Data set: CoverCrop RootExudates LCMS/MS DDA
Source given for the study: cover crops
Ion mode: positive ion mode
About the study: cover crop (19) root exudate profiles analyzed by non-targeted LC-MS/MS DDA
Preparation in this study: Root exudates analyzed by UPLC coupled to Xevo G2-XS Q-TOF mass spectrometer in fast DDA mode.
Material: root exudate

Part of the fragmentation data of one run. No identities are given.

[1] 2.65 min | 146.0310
[77.040 535]
[77.045 135]
[91.056 659]
[101.038 136]
[104.050 123]
[117.056 352]
[117.065 119]
[118.066 521]
[128.048 999]
[128.056 359]
[130.066 498]
[130.073 138]
[131.074 875]
[132.076 166]

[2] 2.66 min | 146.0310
[77.036 228]
[91.054 835]
[92.054 180]
[101.043 187]
[104.048 195]
[104.057 325]
[117.057 609]
[118.067 478]
[128.048 884]
[128.059 160]
[129.055 227]
[130.066 999]
[131.071 736]
[131.079 430]

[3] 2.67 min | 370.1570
[114.061 220]
[206.081 375]
[206.093 222]
[210.075 290]
[222.069 214]
[224.092 431]
[240.094 501]
[252.090 405]
[270.098 999]
[271.155 267]
[288.113 415]
[322.167 296]
[352.171 305]
[352.184 255]

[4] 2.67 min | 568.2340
[115.116 125]
[129.102 155]
[152.047 176]
[239.096 302]
[242.139 999]
[286.075 818]
[287.087 187]
[317.116 139]
[328.214 125]
[344.154 136]
[429.165 142]
[550.234 237]
[550.251 895]
[568.236 144]

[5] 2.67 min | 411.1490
[108.077 104]
[156.079 155]
[166.027 95]
[175.118 230]
[189.104 893]
[231.120 168]
[237.088 131]
[247.158 124]
[249.122 999]
[250.128 86]
[266.108 83]
[299.089 83]
[312.064 184]
[330.125 130]

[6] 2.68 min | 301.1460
[55.055 170]
[72.082 183]
[81.057 218]
[86.095 205]
[109.067 236]
[116.072 160]
[123.083 999]
[124.083 220]
[124.995 194]
[125.104 151]
[130.053 194]
[158.125 207]
[170.061 183]
[235.155 231]

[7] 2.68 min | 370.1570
[81.044 146]
[180.065 216]
[192.073 154]
[206.081 487]
[207.081 254]
[220.148 286]
[222.074 250]
[224.089 216]
[240.096 226]
[252.093 949]
[270.099 999]
[274.145 162]
[288.104 220]
[352.177 344]

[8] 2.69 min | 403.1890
[72.082 93]
[84.085 107]
[129.105 265]
[187.110 999]
[188.079 110]
[197.104 121]
[201.130 124]
[209.115 190]
[222.102 102]
[226.107 111]
[242.053 106]
[243.082 103]
[386.182 349]
[387.143 146]

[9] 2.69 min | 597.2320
[171.084 101]
[172.140 94]
[172.149 252]
[228.111 183]
[251.095 145]
[265.080 97]
[322.148 109]
[360.187 118]
[392.134 106]
[395.083 111]
[417.152 92]
[418.176 94]
[436.224 999]
[468.569 157]

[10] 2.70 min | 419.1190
[116.052 268]
[129.101 200]
[146.059 999]
[172.116 143]
[198.122 141]
[217.090 159]
[226.085 164]
[244.151 353]
[244.161 245]
[305.145 185]
[314.129 203]
[336.028 154]
[387.078 174]
[401.179 216]

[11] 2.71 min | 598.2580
[158.098 115]
[172.146 178]
[237.107 129]
[265.079 139]
[265.091 271]
[302.158 121]
[332.143 111]
[417.168 102]
[436.226 685]
[437.217 118]
[437.233 149]
[519.214 135]
[566.295 100]
[598.265 999]

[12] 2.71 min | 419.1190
[146.062 999]
[149.106 96]
[156.105 177]
[167.089 128]
[202.085 89]
[225.088 86]
[227.182 79]
[244.155 385]
[257.043 96]
[271.156 76]
[312.104 84]
[338.074 84]
[374.217 98]
[419.119 86]
